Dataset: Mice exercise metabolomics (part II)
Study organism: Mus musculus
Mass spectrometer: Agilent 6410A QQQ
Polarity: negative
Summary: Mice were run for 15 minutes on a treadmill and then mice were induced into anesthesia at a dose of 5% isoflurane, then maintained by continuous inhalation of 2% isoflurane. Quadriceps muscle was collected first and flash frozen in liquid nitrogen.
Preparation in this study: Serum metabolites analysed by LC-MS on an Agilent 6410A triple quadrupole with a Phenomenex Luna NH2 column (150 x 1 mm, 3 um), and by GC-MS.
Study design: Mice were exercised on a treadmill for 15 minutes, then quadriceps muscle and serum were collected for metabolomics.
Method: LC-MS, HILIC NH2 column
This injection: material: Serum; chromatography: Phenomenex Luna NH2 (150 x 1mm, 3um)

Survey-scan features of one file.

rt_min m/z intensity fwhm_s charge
1.35 248.981 7.2e3 9 -
1.64 59.018 2.1e4 9 -
1.64 396.352 7.5e3 7 -
1.65 336.332 1.5e4 8 1
1.65 417.326 6.9e3 7 1
1.69 844.607 6.5e4 4 1
1.69 868.607 3.0e4 4 1
1.69 866.589 2.4e4 4 1
1.69 864.579 2.1e4 5 1
1.70 816.579 1.5e5 5 1
1.70 840.579 7.4e4 5 1
1.70 826.576 9.4e3 5 -
1.70 838.565 8.0e3 5 1
1.70 830.595 7.6e3 5 1
1.75 578.350 7.0e4 14 1
1.75 433.246 8.0e3 12 1
1.77 554.351 2.9e5 13 1
1.77 556.333 1.5e5 12 1
1.77 582.377 9.3e4 14 1
1.77 584.364 4.2e4 12 1
1.77 540.337 3.7e4 13 1
1.77 409.242 2.7e4 12 1
1.77 480.314 2.5e4 13 -
1.77 602.349 1.7e4 23 1
1.77 568.366 1.6e4 14 1
1.77 590.319 1.4e4 12 1
1.77 435.259 1.2e4 12 1
1.77 904.570 1.2e4 10 1
1.77 437.273 8.6e3 13 1
1.77 552.335 7.9e3 15 1
1.77 504.314 7.6e3 14 -
1.77 932.601 7.3e3 10 1
1.77 918.585 7.2e3 10 1
1.77 1049.678 7.0e3 10 1
1.77 508.344 7.0e3 14 -
1.79 175.050 4.6e4 9 -
1.79 566.356 8.4e3 13 1
1.79 494.329 7.8e3 11 -
1.82 172.961 1.4e4 41 1
1.84 564.336 9.8e3 14 -
1.84 431.225 9.7e3 13 -
1.85 481.316 7.4e3 13 -
1.89 417.325 7.6e3 15 1
1.95 816.579 2.2e5 10 1
1.95 840.578 9.2e4 12 1
1.95 842.590 8.6e4 11 -
1.95 761.584 6.5e4 9 1
1.95 843.606 3.9e4 10 -
1.95 866.590 2.9e4 12 1
1.95 864.578 2.4e4 12 1
1.95 802.567 2.2e4 11 1
1.95 59.016 2.1e4 37 -
1.95 830.596 1.6e4 11 -
1.95 826.578 1.4e4 10 1
1.95 804.582 1.2e4 11 1
1.95 396.352 9.7e3 12 -
1.95 747.567 9.5e3 9 1
1.95 852.598 8.5e3 11 1
1.95 838.566 7.8e3 13 1
1.95 814.565 7.2e3 13 -
1.97 844.609 1.4e5 10 1
1.97 868.608 5.7e4 11 -
1.97 871.680 3.1e4 6 1
1.97 870.626 3.1e4 11 -
1.97 869.629 3.0e4 10 -
1.97 789.611 1.5e4 9 -
1.97 873.696 1.3e4 9 1
1.97 854.603 1.1e4 11 1
1.97 790.594 9.3e3 7 1
1.97 759.570 9.3e3 11 1
1.97 892.608 9.1e3 11 1
1.97 831.623 8.4e3 6 -
1.97 857.665 7.9e3 9 -
1.97 792.576 7.0e3 10 1
1.99 281.253 1.2e4 13 1
1.99 832.599 9.3e3 8 1
1.99 859.685 8.4e3 8 -
1.99 279.237 8.0e3 13 1
2.00 336.331 7.4e4 11 1
2.00 337.333 1.8e4 13 1
2.00 648.631 1.3e4 10 1
2.00 646.617 1.0e4 11 1
2.00 429.375 9.8e3 10 1
2.00 620.600 8.8e3 9 1
2.04 445.192 1.7e4 15 1
2.04 473.226 7.4e3 9 1
2.07 163.062 4.1e4 82 -
2.07 433.236 7.5e3 40 -
2.07 154.950 7.4e3 37 -
2.07 435.255 6.9e3 12 -
2.37 223.029 7.3e3 31 -
2.42 113.060 7.2e3 17 -
2.42 333.160 7.0e3 10 1
2.44 996.012 3.0e4 43 1
2.44 391.200 7.4e3 12 1
2.44 407.201 7.1e3 7 1
2.45 955.973 1.7e4 38 -
2.47 816.577 6.1e4 6 1
2.47 818.589 3.1e4 7 1
2.47 840.577 2.4e4 6 1
2.47 842.592 2.0e4 7 -
2.47 233.155 1.2e4 4 -
2.47 868.611 1.2e4 7 -
2.49 554.348 6.0e5 5 1
2.49 578.347 1.5e5 5 1
2.49 582.377 1.5e5 5 1
2.49 580.359 1.1e5 5 1
2.49 761.582 7.2e4 5 -
2.49 602.346 3.4e4 5 1
2.49 844.611 3.0e4 7 -
2.49 871.689 2.0e4 5 1
2.49 568.363 1.6e4 6 1
2.49 604.354 1.4e4 6 1
2.49 843.639 1.4e4 4 -
2.49 504.310 1.2e4 6 -
2.49 789.610 1.2e4 4 -
2.49 869.660 1.2e4 3 -
2.49 759.568 1.1e4 6 -
2.49 508.341 1.0e4 5 -
2.49 1073.679 1.0e4 5 1
2.49 733.549 8.5e3 4 1
2.49 1077.710 8.3e3 5 1
2.49 506.324 8.3e3 6 -
2.49 1075.692 7.8e3 5 1
2.49 859.688 7.0e3 5 -
2.50 556.335 9.1e4 6 1
2.50 480.310 4.5e4 6 1
2.50 540.334 3.5e4 6 -
2.50 409.236 2.1e4 8 1
2.50 1049.680 1.8e4 5 1
2.50 552.331 1.7e4 6 1
2.50 526.316 1.1e4 6 -
2.50 873.699 1.0e4 6 1
2.50 435.251 1.0e4 7 1
2.50 564.332 8.0e3 8 1
2.50 904.568 7.0e3 6 1
2.52 584.364 1.7e4 8 1
2.52 775.551 1.3e4 4 -
2.52 772.531 1.3e4 6 1
2.52 778.574 8.5e3 6 1
2.52 570.343 8.5e3 8 1
2.52 777.565 7.3e3 6 -
2.54 750.544 6.7e4 7 1
2.54 748.530 5.5e4 6 -
2.54 766.540 4.2e4 7 1
2.54 746.514 2.3e4 7 -
2.54 590.319 1.0e4 7 -
2.55 722.514 3.6e4 7 1
2.55 764.525 2.0e4 6 1
2.55 724.527 1.6e4 8 1
2.55 726.545 1.4e4 10 1
2.57 742.540 2.7e4 9 1
2.57 738.510 1.9e4 7 1
2.57 740.523 1.7e4 7 1
2.59 714.509 1.3e4 7 1
2.59 172.959 1.2e4 25 -
2.59 698.514 8.7e3 9 1
2.60 154.948 7.2e3 19 -
2.64 207.070 2.0e4 75 -
2.69 112.053 2.0e4 27 -
2.70 566.348 1.1e4 21 -
2.74 498.930 4.2e4 5 1
2.77 509.332 2.2e4 5 1
2.77 495.316 1.4e4 6 1
2.79 489.279 8.4e3 8 -
2.82 398.937 1.3e4 5 -
2.84 792.556 2.0e4 7 1
2.85 790.541 1.9e4 7 1
2.85 808.550 1.1e4 8 1
2.85 788.527 7.7e3 5 -
2.87 764.526 1.5e4 7 1
2.89 464.315 3.1e4 8 -
2.89 784.550 8.1e3 7 1
2.92 480.310 1.3e5 10 1
2.92 526.294 1.7e4 9 1
2.92 462.299 1.6e4 8 1
2.92 473.282 1.3e4 7 1
2.92 507.348 8.8e3 5 1
2.94 493.336 2.1e4 7 1
2.95 524.278 5.2e4 9 1
2.95 505.334 9.0e3 6 1
2.97 465.305 2.7e5 6 1
2.97 421.227 1.2e5 6 1
2.97 479.303 3.5e4 9 -
2.97 436.283 2.3e4 10 1
2.99 500.279 1.1e5 10 1
2.99 478.294 1.1e5 10 -
2.99 773.536 7.8e3 7 -
3.02 476.279 1.9e5 9 1
3.02 498.262 1.0e4 10 1
3.02 747.522 7.7e3 8 -
3.04 452.279 8.6e4 10 1
3.05 474.264 8.5e3 8 1
3.05 368.975 7.3e3 6 -
3.07 293.179 2.4e4 6 1
3.09 366.901 7.9e3 6 -
3.09 368.897 7.8e3 6 -
3.10 395.389 1.7e4 8 1
3.10 778.516 1.3e4 7 1
3.14 339.199 1.1e4 8 1
3.14 243.064 9.6e3 41 -
3.15 381.373 1.6e4 8 1
3.15 393.374 1.1e4 8 1
3.17 367.358 3.5e4 8 1
3.17 223.083 1.7e4 54 -
3.17 439.380 7.8e3 8 1
3.19 265.148 4.2e4 8 1
3.19 391.358 8.7e3 8 1
3.19 437.367 7.5e3 10 1
3.20 325.185 6.0e4 7 1
3.22 794.511 1.5e4 7 1
3.24 365.343 2.7e4 8 1
3.24 353.343 1.9e4 8 1
3.24 479.289 1.8e4 7 -
3.24 535.350 7.1e3 7 1
3.25 339.327 2.9e4 8 1
3.25 355.287 1.2e4 9 1
3.27 240.980 3.7e4 6 1
3.29 311.170 7.1e4 8 1
3.30 423.384 8.0e3 14 1
3.32 555.463 1.8e4 9 1
3.34 337.312 1.8e4 8 1
3.35 367.106 1.0e5 24 1
3.35 411.384 2.3e4 8 1
3.35 366.110 2.3e4 25 -
3.35 215.034 1.5e4 34 -
3.35 369.119 8.5e3 26 1
3.35 248.973 7.9e3 56 -
3.37 297.154 2.0e4 8 1
3.37 421.368 7.6e3 11 1
3.39 311.296 5.5e4 9 1
3.39 244.908 2.8e4 7 1
3.39 248.903 8.1e3 7 -
3.40 397.365 1.5e4 7 -
3.40 113.025 1.5e4 93 -
3.40 259.030 8.1e3 7 -
3.42 409.369 9.1e3 11 1
3.42 181.072 7.0e3 77 -
3.44 333.278 7.6e3 9 1
3.45 309.280 9.7e4 9 1
3.45 229.055 7.4e4 8 1
3.45 297.277 1.4e4 8 1
3.47 331.264 6.1e4 9 1
3.47 909.549 2.1e4 9 1
3.47 911.564 1.9e4 11 1
3.49 507.299 2.3e4 8 1
3.49 299.260 1.3e4 9 1
3.49 427.217 1.0e4 10 1
3.50 885.553 6.1e5 11 1
3.50 327.234 2.8e5 9 1
3.50 329.249 1.0e5 9 1
3.50 441.394 8.6e3 11 1
3.52 307.265 7.3e4 10 1
3.52 395.192 1.4e4 10 1
3.54 283.265 2.2e6 10 1
3.54 463.327 5.1e4 12 1
3.54 295.265 2.2e4 11 1
3.54 379.251 2.1e4 12 1
3.57 883.536 4.9e4 12 1
3.59 305.249 1.3e5 10 1
3.59 881.521 8.4e3 11 1
3.62 303.234 6.0e5 10 1
3.62 483.297 3.3e4 10 1
3.62 485.311 7.2e3 12 -
3.64 281.249 6.9e6 10 1
3.64 861.552 2.2e5 10 1
3.64 857.520 8.1e4 9 1
3.64 377.237 5.6e4 11 1
3.64 203.003 9.0e3 7 -
3.64 363.251 9.0e3 10 1
3.65 461.313 1.9e5 10 1
3.65 859.534 6.3e4 10 1
3.65 585.485 9.1e3 8 1
3.67 269.249 9.6e4 10 1
3.67 493.318 7.6e3 12 -
3.69 301.218 6.8e4 9 1
3.69 213.023 2.5e4 10 1
3.69 583.469 8.4e3 7 1
3.72 835.534 8.3e4 9 1
3.74 279.232 5.4e6 8 1
3.74 367.158 5.8e5 9 1
3.74 459.295 1.7e5 9 1
3.74 833.520 1.0e5 9 1
3.74 375.220 3.7e4 10 1
3.74 271.229 3.0e4 7 1
3.75 267.231 5.7e4 9 -
3.75 901.545 1.5e4 11 1
3.77 255.231 6.3e6 8 1
3.77 369.172 3.8e5 7 1
3.77 179.056 1.2e5 35 1
3.77 351.219 6.3e4 8 1
3.77 605.405 2.4e4 8 1
3.77 161.045 1.1e4 45 -
3.77 557.452 8.7e3 7 1
3.77 809.516 8.5e3 8 1
3.79 435.295 1.1e5 8 1
3.79 119.036 1.9e4 74 -
3.79 807.503 1.6e4 8 1
3.79 217.017 1.1e4 5 -
3.79 481.311 7.0e3 7 1
3.80 277.216 6.7e5 7 1
3.80 199.004 5.5e4 4 1
3.80 591.389 2.9e4 7 1
3.80 457.279 2.4e4 7 1
3.82 248.971 1.7e4 7 -
3.82 275.199 1.7e4 6 1
3.82 329.247 7.3e3 14 -
3.84 253.216 1.2e6 7 -
3.84 433.280 3.1e4 6 1
3.84 297.243 2.1e4 10 1
3.84 349.205 1.3e4 6 1
3.84 577.374 1.1e4 8 1
3.85 241.216 1.3e5 7 -
3.87 251.201 2.9e4 8 1
3.87 249.186 1.2e4 7 1
3.87 305.248 1.2e4 12 -
3.87 295.231 1.1e4 9 1
3.89 187.007 1.7e6 7 1
3.89 343.229 1.1e4 11 1
3.89 239.200 9.0e3 8 -
3.90 311.154 1.6e4 25 -
3.90 377.236 9.6e3 15 1
3.94 227.203 8.4e5 7 1
3.94 130.088 3.3e5 46 1
3.94 89.025 2.9e4 85 -
3.94 407.265 2.0e4 7 -
3.94 323.192 1.1e4 8 -
3.95 397.206 6.9e4 7 1
3.95 239.129 1.5e4 8 1
3.97 310.150 1.1e5 40 -
3.97 399.219 1.8e4 9 1
3.99 245.050 9.1e4 7 1
3.99 181.070 7.6e3 21 1
3.99 293.211 7.0e3 10 1
4.02 172.992 3.5e5 7 1
4.02 203.002 5.1e4 9 1
4.04 225.186 9.2e4 10 1
4.04 319.228 5.0e4 9 1
4.04 367.153 4.0e4 14 -
4.05 499.292 1.0e4 10 1
4.07 277.145 2.3e4 9 1
4.07 223.171 1.9e4 10 1
4.07 213.186 1.2e4 10 1
4.10 299.258 1.2e4 14 1
4.10 366.110 9.8e3 14 -
4.10 350.028 9.6e3 8 1
4.12 367.107 4.2e4 11 1
4.14 215.025 9.7e3 7 -
4.19 371.187 1.7e4 9 -
4.19 237.150 9.7e3 9 1
4.19 211.170 7.8e3 10 1
4.20 297.244 1.6e4 21 1
4.22 199.171 3.0e5 9 1
4.22 295.228 3.3e4 11 1
4.24 383.154 3.3e4 9 1
4.25 188.988 2.1e5 8 1
4.25 561.379 8.2e3 9 1
4.27 385.169 8.3e3 12 1
4.29 197.155 2.3e4 14 1
4.29 195.140 9.2e3 14 1
4.34 317.060 2.0e4 9 -
4.34 296.137 1.6e4 22 1
4.34 497.124 9.5e3 9 1
4.35 231.023 2.8e4 10 1
4.37 204.983 4.2e4 6 1
4.37 185.156 8.0e3 12 1
4.37 125.025 7.7e3 8 -
4.40 271.229 7.0e3 23 1
4.44 293.179 4.0e4 9 1
4.45 413.202 3.7e4 10 1
4.47 161.988 3.9e4 8 1
4.47 188.006 1.5e4 11 -
4.50 153.022 3.9e4 8 -
4.52 187.135 1.5e4 9 -
4.52 243.065 1.1e4 51 -
4.54 205.125 2.3e4 9 1
4.54 159.120 1.7e4 9 1
4.54 161.135 1.3e4 9 1
4.55 171.141 1.1e5 10 1
4.55 183.141 1.5e4 9 1
4.57 193.126 1.4e4 10 1
4.57 185.122 1.3e4 8 1
4.60 173.989 2.8e4 10 1
4.60 415.324 1.3e4 11 1
4.62 207.072 2.1e4 106 1
4.65 169.126 2.1e4 19 1
4.65 315.257 7.8e3 12 1
4.67 172.962 1.0e4 59 -
4.69 978.979 2.1e4 14 -
4.69 286.148 1.1e4 10 1
4.74 116.074 1.6e5 41 1
4.74 335.225 7.7e3 12 1
4.75 157.127 7.7e4 9 1
4.77 114.059 6.6e4 54 -
4.77 241.092 2.2e4 10 -
4.82 481.283 9.5e3 10 1
4.82 187.136 8.6e3 8 -
4.84 212.005 1.8e5 8 1
4.84 429.303 1.3e4 10 1
4.85 344.138 9.7e3 13 -
